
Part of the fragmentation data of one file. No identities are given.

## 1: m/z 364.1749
mz_values = [107.048, 175.076, 269.119, 271.134, 314.175]
intensity_values = [45, 35, 224, 110, 999]
